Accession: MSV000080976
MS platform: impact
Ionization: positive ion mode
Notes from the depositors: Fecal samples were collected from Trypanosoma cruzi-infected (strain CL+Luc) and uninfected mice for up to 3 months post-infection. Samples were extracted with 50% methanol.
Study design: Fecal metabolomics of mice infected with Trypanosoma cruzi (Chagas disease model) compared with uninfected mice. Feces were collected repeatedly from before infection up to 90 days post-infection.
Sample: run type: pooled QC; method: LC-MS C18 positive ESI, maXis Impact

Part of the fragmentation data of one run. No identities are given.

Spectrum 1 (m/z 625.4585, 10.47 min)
Peak m/z, Rel. Int.
117.097, 44.5
175.139, 34.1
233.180, 21.5
313.203, 27.1
331.212, 26.9
371.244, 26.7
380.250, 48.2
389.254, 80.1
409.269, 43.0
438.292, 41.0
438.794, 29.2
447.295, 100.0
448.300, 23.2
467.312, 41.7
467.812, 24.0
496.332, 33.1
505.337, 72.2
506.340, 22.9
525.357, 23.6
563.378, 67.3
621.419, 78.4
622.427, 29.6

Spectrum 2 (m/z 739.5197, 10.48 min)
Peak m/z, Rel. Int.
99.087, 40.9
115.082, 25.2
117.098, 75.0
157.128, 34.9
175.138, 50.6
233.180, 31.4
389.255, 30.1
447.296, 37.8
477.306, 25.5
505.336, 36.5
519.336, 24.6
563.379, 38.8
621.419, 39.3
651.432, 29.9
667.429, 24.7
679.463, 29.3
735.829, 36.5
736.163, 88.4
736.495, 100.0
736.832, 68.8
737.166, 31.6
737.503, 66.2

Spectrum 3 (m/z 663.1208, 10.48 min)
Peak m/z, Rel. Int.
117.097, 5.7
175.139, 4.1
313.202, 2.8
375.238, 4.7
389.253, 5.6
402.262, 4.0
409.270, 3.7
431.280, 5.2
433.281, 5.8
438.291, 3.4
447.295, 6.3
460.304, 3.7
467.312, 2.9
489.320, 3.8
491.321, 4.9
505.337, 5.8
518.349, 3.1
549.363, 3.7
563.377, 5.0
607.404, 4.4
621.419, 5.9
663.121, 100.0

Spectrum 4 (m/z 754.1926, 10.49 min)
Peak m/z, Rel. Int.
87.051, 39.2
99.087, 48.5
117.097, 100.0
133.091, 40.7
157.128, 50.8
175.139, 77.4
233.179, 51.8
389.252, 40.2
447.294, 54.6
454.287, 42.8
483.306, 39.8
505.335, 43.9
541.345, 32.3
563.379, 44.1
621.421, 43.5
679.464, 43.1
711.455, 37.8
737.504, 33.9
750.506, 47.9
750.836, 61.1
751.174, 56.3
751.506, 35.0

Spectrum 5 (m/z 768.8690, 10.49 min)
Peak m/z, Rel. Int.
99.087, 42.2
115.082, 36.9
117.097, 100.0
133.092, 29.0
157.129, 43.6
175.138, 62.8
233.180, 33.5
389.250, 38.5
438.291, 28.9
447.292, 59.9
476.298, 28.4
505.326, 46.1
534.342, 27.9
563.373, 62.6
621.416, 49.1
679.463, 57.4
697.435, 27.5
737.505, 41.5
755.479, 30.2
765.177, 58.2
765.511, 77.3
765.849, 39.8

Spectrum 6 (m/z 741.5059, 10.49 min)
Peak m/z, Rel. Int.
87.051, 3.6
99.087, 4.0
117.097, 7.7
157.128, 3.5
175.138, 5.4
233.180, 4.0
389.253, 4.5
409.270, 3.7
432.274, 5.0
438.293, 3.8
447.294, 5.8
461.293, 4.8
490.315, 4.4
491.321, 3.6
505.334, 4.8
519.335, 4.7
548.357, 3.6
563.380, 4.2
621.420, 5.1
679.461, 4.1
737.504, 4.6
741.506, 100.0

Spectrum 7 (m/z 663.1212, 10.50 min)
Peak m/z, Rel. Int.
117.097, 5.2
175.138, 3.4
373.242, 3.4
375.239, 3.3
380.251, 2.9
389.254, 5.6
402.263, 4.3
409.270, 2.8
431.285, 4.5
433.280, 4.6
438.291, 4.8
447.296, 6.0
460.306, 4.2
467.312, 3.3
489.324, 4.0
491.320, 4.3
505.337, 5.1
549.364, 3.5
563.378, 4.6
607.406, 4.2
621.421, 5.5
663.121, 100.0

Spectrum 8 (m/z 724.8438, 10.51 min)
Peak m/z, Rel. Int.
99.088, 20.2
115.081, 22.3
117.097, 49.6
157.127, 31.3
175.138, 43.5
233.179, 22.1
389.255, 20.7
419.267, 21.4
439.282, 20.0
447.294, 24.8
453.301, 19.7
482.317, 19.2
497.323, 21.5
505.337, 27.8
563.377, 25.5
621.420, 21.4
679.459, 22.1
709.475, 21.0
721.489, 80.7
721.823, 100.0
722.157, 60.7
722.492, 42.6

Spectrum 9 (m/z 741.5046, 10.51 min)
Peak m/z, Rel. Int.
99.087, 4.8
117.098, 6.9
157.129, 5.1
175.139, 4.7
389.255, 4.6
403.253, 5.0
409.270, 5.6
432.274, 4.8
438.291, 4.8
447.298, 5.7
461.295, 6.7
467.312, 4.1
490.315, 6.7
505.337, 5.2
519.339, 5.1
563.380, 5.1
577.377, 4.4
621.422, 5.2
679.462, 5.3
725.469, 3.7
737.504, 5.3
741.506, 100.0

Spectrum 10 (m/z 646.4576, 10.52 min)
Peak m/z, Rel. Int.
117.098, 18.1
175.138, 18.4
313.202, 10.6
351.228, 10.1
380.250, 15.5
380.752, 10.2
389.254, 24.1
409.270, 16.7
409.772, 13.3
438.290, 18.1
447.296, 39.1
467.312, 23.3
467.815, 14.3
496.332, 10.8
505.338, 36.0
563.378, 28.1
621.421, 30.8
643.440, 97.1
643.774, 100.0
644.109, 72.2
644.444, 25.1
644.779, 10.5

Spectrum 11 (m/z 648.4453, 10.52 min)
Peak m/z, Rel. Int.
117.098, 6.0
175.138, 3.7
186.130, 3.6
313.205, 4.2
331.211, 4.0
351.230, 3.7
380.252, 5.8
389.254, 10.5
409.272, 7.7
438.291, 7.5
447.296, 10.2
448.302, 3.5
467.314, 6.0
467.812, 4.0
496.332, 5.7
496.834, 3.2
505.339, 9.5
525.355, 4.0
563.380, 7.6
621.421, 8.8
628.761, 3.4
648.446, 100.0

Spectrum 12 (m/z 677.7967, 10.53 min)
Peak m/z, Rel. Int.
117.098, 5.2
175.139, 2.8
361.223, 2.7
389.254, 4.0
395.253, 3.4
409.272, 3.1
419.265, 3.9
424.276, 4.4
438.293, 3.4
447.296, 6.6
453.298, 4.1
467.310, 3.0
477.304, 3.9
482.318, 3.8
505.336, 5.0
511.338, 2.9
535.349, 3.0
563.378, 4.8
593.390, 3.7
621.419, 5.1
651.432, 3.3
677.797, 100.0
